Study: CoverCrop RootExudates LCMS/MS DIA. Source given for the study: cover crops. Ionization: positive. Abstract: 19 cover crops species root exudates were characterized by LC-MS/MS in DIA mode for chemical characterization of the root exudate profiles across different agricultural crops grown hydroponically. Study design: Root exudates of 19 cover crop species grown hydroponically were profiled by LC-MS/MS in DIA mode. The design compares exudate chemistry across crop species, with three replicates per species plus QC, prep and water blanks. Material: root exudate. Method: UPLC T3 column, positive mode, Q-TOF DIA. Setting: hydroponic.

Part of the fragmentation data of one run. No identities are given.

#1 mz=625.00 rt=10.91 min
Product m/z, Relative
98.962, 12
100.076, 8
105.070, 22
133.087, 13
200.202, 12
201.046, 15
279.094, 15
355.282, 31
368.426, 60
369.428, 16
385.178, 32
399.308, 65
400.311, 14
443.334, 100
444.337, 24
487.360, 50
488.364, 15
531.387, 24
556.299, 13
575.412, 14
578.314, 19
578.814, 12
600.327, 23
600.827, 15
619.310, 17
619.439, 12
622.339, 21
622.841, 15

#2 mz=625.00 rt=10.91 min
Product m/z, Relative
98.962, 11
105.070, 23
133.086, 12
200.202, 8
201.047, 15
279.094, 15
355.282, 31
368.426, 54
369.430, 14
385.178, 30
399.309, 63
400.312, 13
443.335, 100
444.338, 24
487.361, 60
488.365, 16
531.386, 33
532.392, 8
556.300, 13
575.413, 20
578.313, 20
578.816, 14
600.327, 22
600.829, 14
619.311, 13
619.439, 16
622.339, 19
622.842, 12

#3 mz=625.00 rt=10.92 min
Product m/z, Relative
98.962, 12
105.070, 20
133.087, 15
201.046, 14
279.094, 15
355.282, 31
368.425, 50
369.429, 12
385.178, 30
399.308, 62
400.311, 13
443.334, 100
444.338, 22
487.361, 69
488.365, 15
531.387, 40
532.391, 11
556.301, 16
556.800, 9
575.412, 28
578.312, 21
578.815, 14
600.326, 20
600.828, 13
619.310, 10
619.439, 20
622.339, 13
622.839, 9

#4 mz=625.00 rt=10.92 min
Product m/z, Relative
98.962, 12
105.070, 17
133.086, 17
201.047, 16
279.093, 16
355.282, 31
368.425, 49
369.429, 11
385.179, 30
399.308, 69
400.313, 14
443.335, 100
444.339, 22
485.114, 10
487.361, 78
488.364, 19
531.387, 51
532.391, 11
534.288, 8
556.300, 17
556.802, 12
575.413, 36
576.417, 10
578.314, 21
578.815, 14
600.327, 16
600.829, 10
619.438, 27

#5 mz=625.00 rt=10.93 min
Product m/z, Relative
98.962, 14
105.071, 14
133.087, 19
201.048, 17
279.094, 18
355.282, 30
368.426, 47
369.430, 11
385.179, 33
399.308, 80
400.312, 17
443.335, 100
444.338, 23
485.113, 25
487.361, 79
488.365, 18
531.387, 57
532.391, 15
534.288, 11
556.301, 17
556.802, 11
575.414, 42
576.417, 12
578.312, 16
578.816, 13
600.327, 11
619.440, 34
620.444, 11

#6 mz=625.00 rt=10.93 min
Product m/z, Relative
98.962, 13
105.070, 12
133.086, 17
201.047, 19
279.094, 19
355.282, 28
368.425, 44
369.429, 10
383.204, 9
385.178, 30
399.308, 88
400.312, 18
443.335, 100
444.338, 24
485.113, 48
486.114, 22
487.112, 14
487.361, 77
488.364, 19
531.387, 54
532.391, 15
534.287, 9
556.300, 15
575.413, 41
576.416, 12
578.314, 11
619.439, 33
620.441, 9

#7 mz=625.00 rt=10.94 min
Product m/z, Relative
98.962, 13
100.076, 9
133.086, 17
201.046, 16
207.033, 10
279.094, 17
281.052, 10
341.019, 10
355.282, 24
368.425, 38
369.429, 8
385.179, 28
399.308, 84
400.311, 17
443.335, 100
444.338, 22
485.113, 81
486.114, 35
487.112, 22
487.361, 69
488.364, 16
531.387, 48
532.391, 12
556.301, 10
575.413, 38
576.418, 10
619.439, 32
620.442, 10

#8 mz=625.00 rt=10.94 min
Product m/z, Relative
98.962, 10
100.076, 7
133.086, 13
201.047, 13
207.033, 13
279.094, 13
281.052, 12
341.019, 14
355.282, 17
368.425, 25
369.430, 6
385.178, 20
399.308, 67
400.312, 14
443.334, 84
444.338, 20
485.113, 100
486.114, 41
487.111, 28
487.361, 54
488.112, 8
488.365, 13
531.387, 38
532.391, 9
575.413, 28
576.417, 9
619.439, 22
620.441, 6

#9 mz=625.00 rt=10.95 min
Product m/z, Relative
98.962, 7
100.076, 6
133.086, 9
201.047, 11
207.033, 13
279.094, 12
281.052, 14
341.019, 13
355.283, 11
368.426, 19
383.204, 5
385.179, 15
399.309, 47
400.312, 10
443.335, 71
444.339, 17
485.113, 100
486.114, 41
487.112, 27
487.361, 42
488.113, 8
488.365, 10
531.388, 26
532.392, 8
575.414, 21
576.418, 6
619.440, 16
620.444, 5

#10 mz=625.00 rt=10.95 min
Product m/z, Relative
69.994, 8
73.047, 9
89.060, 9
98.962, 12
100.077, 9
133.086, 9
201.047, 9
207.033, 12
279.094, 9
281.052, 14
341.019, 14
355.284, 10
368.426, 15
385.179, 11
399.309, 38
400.312, 8
443.336, 60
444.339, 14
485.114, 100
486.115, 40
487.113, 28
487.361, 37
488.113, 7
488.365, 8
531.388, 21
532.392, 6
575.414, 15
619.441, 11

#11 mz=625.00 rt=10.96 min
Product m/z, Relative
98.962, 6
133.086, 6
201.047, 8
207.033, 13
267.000, 4
279.094, 8
281.052, 14
341.019, 13
342.019, 4
355.282, 8
368.426, 12
383.205, 4
385.178, 10
399.308, 32
400.312, 5
443.335, 55
444.338, 13
485.113, 100
486.114, 41
487.112, 27
487.360, 39
488.112, 8
488.364, 10
531.387, 23
532.391, 6
575.413, 16
576.417, 5
619.439, 11

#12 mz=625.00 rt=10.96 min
Product m/z, Relative
98.962, 7
100.077, 4
133.086, 8
201.047, 9
207.033, 13
267.000, 5
279.094, 9
281.052, 15
341.018, 13
342.019, 4
355.282, 9
368.425, 12
385.179, 11
399.309, 29
400.312, 5
443.335, 58
444.338, 14
485.113, 100
486.114, 42
487.111, 28
487.361, 44
488.112, 8
488.365, 11
531.388, 28
532.391, 7
575.413, 20
576.417, 5
619.439, 13

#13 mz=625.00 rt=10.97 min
Product m/z, Relative
98.962, 7
100.076, 5
133.086, 9
201.047, 10
207.033, 13
279.094, 10
281.052, 14
341.018, 13
355.282, 9
368.425, 12
385.178, 12
399.308, 27
400.311, 6
413.234, 5
443.334, 60
444.338, 14
485.113, 100
486.114, 41
487.112, 28
487.361, 48
488.111, 8
488.365, 12
531.387, 30
532.390, 8
575.412, 21
576.417, 6
619.438, 16
620.443, 5

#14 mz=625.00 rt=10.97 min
Product m/z, Relative
98.962, 8
100.076, 6
133.087, 11
201.047, 11
207.033, 11
279.094, 11
281.052, 14
341.019, 13
355.282, 8
368.426, 13
385.178, 12
399.308, 24
400.313, 5
413.233, 6
443.335, 62
444.338, 15
485.113, 100
486.114, 41
487.112, 27
487.361, 53
488.112, 7
488.364, 13
531.387, 36
532.391, 9
575.414, 27
576.417, 7
619.440, 19
620.441, 5

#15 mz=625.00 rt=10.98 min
Product m/z, Relative
89.060, 6
98.962, 10
100.076, 6
133.087, 12
201.046, 11
207.033, 11
279.094, 11
281.052, 11
341.018, 14
355.282, 9
368.426, 15
385.179, 15
399.308, 27
413.233, 7
443.334, 70
444.338, 16
485.113, 100
486.114, 41
487.111, 28
487.361, 61
488.112, 7
488.365, 16
531.387, 44
532.390, 11
575.414, 33
576.416, 9
619.440, 24
620.444, 7

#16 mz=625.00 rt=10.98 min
Product m/z, Relative
98.962, 12
100.076, 9
133.086, 16
201.047, 16
207.033, 11
279.094, 19
281.051, 13
341.018, 15
355.282, 11
368.426, 19
383.204, 8
385.179, 19
399.308, 31
413.233, 7
443.334, 83
444.338, 19
485.113, 100
486.114, 43
487.111, 27
487.360, 78
488.112, 8
488.364, 21
531.387, 58
532.390, 15
575.413, 42
576.417, 13
619.439, 33
620.443, 8

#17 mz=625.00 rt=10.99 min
Product m/z, Relative
89.060, 9
98.962, 17
100.075, 11
133.087, 19
201.047, 22
207.033, 10
279.094, 24
281.052, 12
301.077, 8
341.019, 12
355.283, 13
368.425, 22
383.204, 10
385.179, 26
399.308, 37
443.335, 98
444.338, 23
485.113, 94
486.113, 38
487.111, 24
487.361, 100
488.364, 24
531.387, 74
532.390, 19
575.413, 56
576.417, 16
619.440, 43
620.445, 12

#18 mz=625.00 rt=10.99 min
Product m/z, Relative
89.060, 9
98.962, 18
100.076, 12
133.086, 20
177.113, 9
201.047, 27
279.094, 25
355.282, 13
368.426, 23
383.204, 12
385.180, 28
399.308, 40
443.335, 89
444.338, 20
479.263, 9
485.113, 64
486.113, 26
487.112, 18
487.361, 100
488.365, 25
531.387, 79
532.391, 20
561.399, 10
567.351, 13
575.413, 59
576.418, 17
619.439, 46
620.442, 13

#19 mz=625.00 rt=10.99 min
Product m/z, Relative
98.962, 21
100.076, 13
124.087, 10
133.087, 20
201.047, 29
279.094, 28
355.282, 18
368.425, 23
383.204, 14
385.178, 30
399.308, 43
400.312, 9
443.334, 86
444.338, 19
479.263, 9
485.113, 40
486.115, 15
487.112, 10
487.361, 100
488.364, 21
531.387, 81
532.390, 20
561.398, 10
567.350, 19
575.413, 63
576.417, 18
619.439, 46
620.442, 13

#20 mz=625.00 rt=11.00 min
Product m/z, Relative
98.962, 26
100.076, 16
124.087, 10
133.086, 20
160.076, 10
177.113, 11
201.047, 35
279.095, 37
301.076, 12
355.283, 26
368.426, 27
383.204, 18
385.179, 38
399.307, 51
443.334, 92
444.338, 20
485.113, 25
486.115, 11
487.361, 100
488.364, 25
531.387, 86
532.391, 24
561.399, 11
567.351, 32
575.413, 73
576.415, 19
619.440, 54
620.442, 15

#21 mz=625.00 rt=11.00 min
Product m/z, Relative
98.962, 26
100.076, 18
124.087, 13
133.087, 24
160.077, 11
201.047, 37
279.094, 39
301.076, 13
355.282, 39
368.426, 29
383.204, 20
385.178, 42
399.308, 56
443.334, 99
444.338, 21
479.263, 11
485.113, 13
487.361, 100
488.363, 25
531.388, 84
532.391, 22
561.400, 14
567.352, 41
568.354, 12
575.413, 69
576.417, 22
619.440, 52
620.444, 18

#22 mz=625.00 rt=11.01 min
Product m/z, Relative
98.962, 31
100.076, 19
133.086, 22
201.047, 45
279.094, 45
301.076, 13
355.283, 62
368.426, 31
383.203, 23
385.178, 46
399.307, 54
443.334, 97
444.338, 23
479.261, 13
487.360, 100
488.363, 23
531.386, 82
532.390, 19
561.399, 15
562.372, 16
567.351, 50
568.355, 14
575.413, 65
576.417, 20
591.385, 13
606.395, 13
619.439, 46
620.443, 16

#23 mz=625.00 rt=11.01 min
Product m/z, Relative
98.962, 33
100.076, 21
100.958, 13
124.087, 14
133.086, 19
201.047, 42
279.095, 46
301.077, 14
355.282, 80
356.285, 15
368.427, 28
383.202, 23
385.179, 48
389.303, 13
399.308, 55
443.334, 100
444.338, 21
487.361, 88
488.364, 21
531.386, 71
532.389, 17
562.370, 13
567.350, 47
575.413, 60
576.416, 17
606.396, 14
619.438, 42
620.442, 14

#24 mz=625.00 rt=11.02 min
Product m/z, Relative
98.962, 31
100.076, 23
124.087, 15
124.966, 13
133.086, 21
201.047, 45
279.094, 48
301.076, 14
355.282, 99
356.286, 19
368.425, 29
383.202, 28
385.179, 50
399.307, 61
427.245, 13
443.334, 100
444.338, 22
487.361, 90
488.364, 19
531.387, 68
532.391, 17
561.397, 13
562.368, 16
567.352, 43
575.412, 50
576.416, 13
591.391, 14
619.440, 38

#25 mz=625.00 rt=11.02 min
Product m/z, Relative
58.029, 18
69.994, 33
84.960, 21
89.060, 19
95.087, 16
98.962, 54
100.076, 38
100.957, 19
124.087, 17
124.965, 19
133.087, 17
201.048, 37
279.095, 45
301.077, 15
355.283, 100
368.428, 26
383.200, 21
385.181, 48
399.309, 54
427.248, 22
443.336, 88
444.339, 20
487.362, 72
488.365, 18
531.388, 53
567.353, 23
575.416, 40
619.442, 28

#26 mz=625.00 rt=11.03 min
Product m/z, Relative
98.962, 30
100.076, 25
124.088, 16
133.085, 18
201.047, 43
267.000, 13
279.094, 45
355.282, 100
356.286, 18
368.426, 27
383.200, 26
385.180, 45
399.214, 18
399.308, 74
400.312, 16
427.246, 38
443.334, 96
444.339, 19
487.360, 88
488.364, 20
531.387, 62
532.389, 13
540.354, 13
562.371, 15
567.350, 21
575.414, 47
576.415, 13
619.439, 32

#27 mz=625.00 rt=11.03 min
Product m/z, Relative
98.962, 30
100.076, 23
133.086, 18
201.047, 49
267.000, 22
279.095, 52
301.076, 16
355.071, 19
355.282, 91
356.285, 15
368.426, 27
383.199, 27
385.179, 48
399.214, 18
399.309, 93
400.311, 18
427.247, 58
443.334, 100
444.338, 22
487.361, 85
488.365, 18
531.386, 65
532.391, 15
540.356, 15
541.347, 15
562.373, 17
575.413, 46
619.440, 36

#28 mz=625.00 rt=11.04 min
Product m/z, Relative
98.962, 27
100.076, 19
124.086, 14
133.086, 15
201.047, 34
267.000, 21
279.094, 36
355.071, 19
355.282, 59
368.425, 19
383.200, 19
385.179, 36
399.213, 12
399.308, 100
400.311, 20
427.246, 55
428.250, 12
443.334, 93
444.338, 21
475.307, 12
487.361, 75
488.364, 16
531.386, 51
532.390, 12
541.347, 12
562.368, 13
575.413, 41
619.439, 31

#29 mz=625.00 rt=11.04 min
Product m/z, Relative
98.962, 22
100.076, 14
124.087, 10
133.087, 15
201.047, 32
256.264, 10
267.000, 19
279.094, 31
355.070, 16
355.282, 41
368.426, 14
383.199, 23
385.179, 29
399.308, 100
400.312, 21
427.246, 49
428.250, 11
443.335, 99
444.337, 22
475.309, 12
487.360, 63
488.363, 14
497.319, 11
519.331, 10
531.387, 43
532.391, 11
575.412, 34
619.439, 25

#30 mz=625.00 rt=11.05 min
Product m/z, Relative
98.962, 15
100.076, 11
133.086, 15
201.047, 23
256.264, 13
266.999, 13
279.094, 24
355.071, 13
355.282, 25
368.424, 12
383.200, 15
385.179, 26
399.308, 91
400.312, 18
427.246, 36
443.334, 100
444.338, 24
475.306, 12
487.360, 62
488.364, 15
497.319, 9
519.333, 9
531.386, 40
532.389, 10
562.368, 9
575.414, 33
576.416, 9
619.439, 24

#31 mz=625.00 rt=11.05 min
Product m/z, Relative
98.962, 12
100.076, 8
133.086, 13
201.047, 19
256.264, 14
267.001, 7
279.094, 19
355.071, 7
355.283, 17
368.425, 9
383.197, 13
385.180, 19
399.308, 70
400.312, 14
427.246, 21
443.334, 100
444.338, 23
453.291, 7
475.306, 10
487.361, 63
488.365, 16
497.320, 9
531.387, 38
532.391, 9
575.413, 28
576.416, 9
619.439, 26
620.443, 8

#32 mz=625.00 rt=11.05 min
Product m/z, Relative
89.060, 7
98.962, 11
100.076, 7
133.086, 14
177.112, 6
201.047, 17
256.264, 13
279.093, 15
355.282, 12
368.425, 6
383.197, 10
385.179, 15
399.308, 54
400.312, 11
427.246, 12
443.335, 100
444.338, 22
453.291, 6
475.307, 7
487.361, 71
488.364, 17
531.387, 45
532.390, 12
575.413, 34
576.416, 9
591.389, 6
619.439, 32
620.443, 8

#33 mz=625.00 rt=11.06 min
Product m/z, Relative
89.060, 7
98.962, 10
100.076, 6
133.086, 14
177.112, 6
201.047, 13
256.264, 13
279.094, 14
355.282, 9
368.425, 5
383.200, 7
385.178, 12
399.308, 41
400.312, 8
427.246, 6
443.335, 100
444.338, 24
453.293, 6
475.305, 5
487.361, 81
488.364, 20
531.387, 54
532.390, 15
575.413, 44
576.416, 14
591.387, 7
619.439, 39
620.442, 12

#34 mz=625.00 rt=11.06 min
Product m/z, Relative
89.060, 9
98.962, 9
100.076, 6
133.086, 17
177.112, 8
201.047, 12
256.264, 12
279.094, 12
355.282, 7
368.426, 5
383.197, 9
385.179, 13
389.303, 5
399.308, 35
400.313, 6
443.335, 99
444.338, 23
453.292, 5
475.305, 5
487.361, 100
488.364, 25
531.387, 71
532.391, 19
575.413, 63
576.416, 19
591.386, 8
619.439, 55
620.443, 17

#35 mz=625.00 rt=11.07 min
Product m/z, Relative
89.060, 10
98.962, 9
100.076, 6
133.086, 17
177.113, 9
201.047, 11
256.263, 9
279.094, 11
355.281, 6
368.426, 4
383.199, 6
385.179, 13
399.308, 26
400.311, 5
443.334, 84
444.338, 20
487.361, 100
488.364, 25
489.365, 5
531.387, 81
532.390, 22
533.392, 5
547.361, 5
575.413, 72
576.417, 22
591.388, 8
619.439, 67
620.443, 21

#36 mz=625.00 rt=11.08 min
Product m/z, Relative
89.060, 11
98.962, 9
100.076, 6
133.087, 18
177.113, 9
201.047, 12
279.093, 12
301.076, 5
355.283, 6
383.205, 5
385.179, 12
399.308, 21
443.335, 67
444.338, 15
487.361, 100
488.364, 24
489.366, 5
531.387, 96
532.391, 27
533.392, 5
547.360, 5
575.413, 92
576.417, 28
577.419, 6
591.388, 10
619.440, 84
620.443, 27
621.444, 6

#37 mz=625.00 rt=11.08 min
Product m/z, Relative
89.060, 12
95.086, 6
98.962, 9
100.076, 7
133.086, 19
177.113, 9
201.047, 16
279.094, 14
355.283, 7
383.200, 9
385.178, 13
399.309, 21
443.335, 69
444.338, 15
487.361, 94
488.365, 23
496.331, 6
531.387, 100
532.391, 25
533.394, 5
547.360, 6
575.414, 96
576.417, 30
577.419, 6
591.388, 11
619.440, 86
620.443, 27
621.446, 6

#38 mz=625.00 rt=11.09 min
Product m/z, Relative
89.059, 10
95.086, 10
97.102, 8
98.962, 10
100.076, 11
121.101, 7
133.087, 21
135.117, 8
177.111, 9
201.047, 17
279.094, 16
282.280, 9
355.282, 8
383.202, 8
385.179, 15
399.308, 21
443.335, 75
444.338, 17
487.361, 94
488.365, 24
496.330, 8
531.387, 100
532.391, 26
575.414, 97
576.417, 30
591.385, 11
619.439, 85
620.443, 28

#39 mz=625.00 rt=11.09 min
Product m/z, Relative
89.060, 11
95.086, 16
97.101, 14
98.962, 12
100.076, 13
109.101, 12
121.102, 13
133.086, 22
135.117, 14
201.047, 19
247.242, 11
279.094, 21
282.280, 19
383.200, 10
385.178, 15
399.308, 19
443.335, 81
444.338, 18
487.361, 100
488.364, 25
496.330, 10
531.387, 95
532.391, 25
575.413, 94
576.416, 28
591.389, 12
619.439, 82
620.443, 26

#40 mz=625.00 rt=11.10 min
Product m/z, Relative
81.070, 13
83.086, 17
95.086, 19
97.102, 21
100.077, 17
107.086, 13
109.101, 15
121.101, 19
133.086, 21
135.117, 21
149.133, 13
201.047, 20
247.242, 17
265.253, 13
279.095, 20
282.280, 28
385.180, 17
399.308, 16
443.334, 77
444.338, 16
487.361, 100
488.364, 26
531.388, 92
532.390, 25
575.414, 86
576.417, 25
619.440, 74
620.443, 23

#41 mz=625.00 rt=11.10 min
Product m/z, Relative
81.070, 16
83.086, 20
93.070, 16
95.086, 27
97.102, 25
100.076, 17
107.086, 18
109.101, 18
121.101, 24
133.086, 19
135.117, 25
149.133, 18
201.047, 22
247.243, 22
265.254, 18
279.094, 22
282.280, 35
385.179, 16
443.334, 66
444.338, 15
487.361, 100
488.364, 24
531.387, 90
532.390, 25
575.413, 81
576.417, 25
619.439, 69
620.443, 22

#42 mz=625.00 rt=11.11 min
Product m/z, Relative
81.070, 18
83.086, 24
93.070, 18
95.086, 29
97.102, 29
100.076, 21
107.086, 20
109.102, 22
121.102, 28
133.086, 19
135.117, 30
149.133, 21
201.047, 21
247.242, 27
265.254, 20
279.094, 21
282.280, 42
385.180, 16
443.334, 61
487.361, 100
488.364, 24
496.329, 17
531.387, 98
532.391, 27
575.414, 91
576.417, 26
619.440, 75
620.444, 24

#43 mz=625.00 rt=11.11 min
Product m/z, Relative
69.070, 18
81.071, 18
83.086, 25
93.070, 19
95.086, 29
97.102, 32
100.076, 24
107.086, 21
109.102, 22
121.101, 29
133.086, 20
135.117, 33
149.133, 22
201.047, 26
247.243, 29
265.253, 20
279.095, 26
282.280, 45
443.334, 54
487.361, 91
488.365, 26
496.328, 22
531.387, 100
532.391, 30
575.414, 94
576.417, 27
619.440, 75
620.443, 23

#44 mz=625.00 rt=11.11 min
Product m/z, Relative
81.070, 21
83.086, 22
95.086, 29
97.102, 29
100.076, 26
107.086, 20
109.101, 22
121.102, 27
133.086, 19
135.117, 31
149.133, 20
201.047, 33
247.242, 22
256.100, 33
257.107, 37
279.094, 34
282.280, 38
385.178, 19
443.335, 53
487.361, 88
488.364, 21
496.329, 28
531.387, 100
532.391, 24
575.413, 97
576.417, 27
619.439, 72
620.442, 20

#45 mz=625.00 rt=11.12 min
Product m/z, Relative
93.070, 22
95.086, 31
97.101, 24
98.961, 25
100.076, 30
121.102, 26
135.117, 28
160.076, 28
201.047, 44
247.243, 21
256.100, 69
257.107, 77
279.094, 45
282.280, 33
355.283, 25
383.204, 24
385.179, 22
399.307, 21
443.335, 56
487.360, 81
496.329, 49
496.832, 24
531.387, 100
532.391, 23
575.414, 94
576.417, 26
619.439, 76
620.445, 23

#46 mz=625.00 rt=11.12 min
Product m/z, Relative
95.086, 20
97.101, 16
98.962, 26
100.076, 24
117.058, 21
133.087, 15
160.076, 27
201.047, 42
255.094, 23
256.100, 89
257.107, 100
258.112, 20
279.094, 42
282.281, 20
355.282, 21
372.150, 19
383.203, 18
385.179, 21
399.309, 22
443.334, 45
487.360, 56
496.330, 47
496.830, 24
531.387, 62
532.391, 16
575.413, 65
576.418, 18
619.439, 45

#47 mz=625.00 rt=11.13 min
Product m/z, Relative
95.086, 13
98.961, 25
100.076, 22
117.058, 25
124.088, 14
160.076, 25
201.047, 44
255.093, 23
256.100, 88
257.107, 100
258.111, 18
266.999, 12
279.094, 41
301.076, 12
355.282, 19
372.151, 22
383.205, 21
385.179, 16
399.307, 19
443.334, 35
487.361, 36
496.329, 45
496.830, 24
518.342, 11
531.386, 37
575.414, 36
591.389, 11
619.440, 24

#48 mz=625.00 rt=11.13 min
Product m/z, Relative
98.962, 27
100.076, 21
117.058, 24
124.087, 15
160.076, 24
201.047, 47
255.092, 23
256.100, 87
257.107, 100
258.111, 18
267.000, 27
279.094, 49
301.075, 15
355.071, 25
355.283, 18
372.150, 19
383.205, 20
385.180, 16
399.308, 21
443.334, 38
487.361, 32
496.329, 60
496.830, 28
518.345, 13
531.387, 29
575.413, 24
591.389, 13
619.440, 15

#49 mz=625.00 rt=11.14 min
Product m/z, Relative
95.085, 15
98.962, 36
100.076, 28
117.058, 23
124.088, 18
160.077, 25
201.047, 56
255.093, 21
256.100, 77
257.108, 100
258.111, 19
267.000, 57
270.280, 14
279.094, 58
301.076, 15
355.070, 49
355.283, 19
356.071, 15
372.150, 21
383.205, 25
385.180, 21
399.308, 26
443.334, 47
487.360, 35
496.330, 81
496.832, 42
531.387, 28
575.414, 22

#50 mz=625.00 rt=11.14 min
Product m/z, Relative
98.962, 41
100.076, 34
100.957, 17
124.087, 19
160.076, 25
201.047, 68
256.100, 57
257.108, 74
267.000, 100
268.001, 22
270.280, 28
279.094, 64
301.076, 19
355.071, 94
355.282, 21
356.071, 29
383.204, 28
385.179, 22
399.310, 32
437.250, 17
443.334, 56
487.362, 40
496.329, 93
496.831, 47
531.387, 25
575.413, 22
591.388, 17
619.441, 17

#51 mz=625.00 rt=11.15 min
Product m/z, Relative
73.047, 15
95.086, 15
98.962, 38
100.076, 29
124.087, 15
160.076, 16
201.046, 55
256.099, 27
257.107, 32
267.000, 100
267.999, 24
268.995, 16
270.280, 28
279.094, 54
301.076, 21
355.070, 85
356.070, 26
357.069, 21
376.318, 14
383.205, 25
385.179, 17
399.308, 26
443.334, 41
487.361, 34
496.329, 90
496.831, 44
531.385, 23
575.411, 15
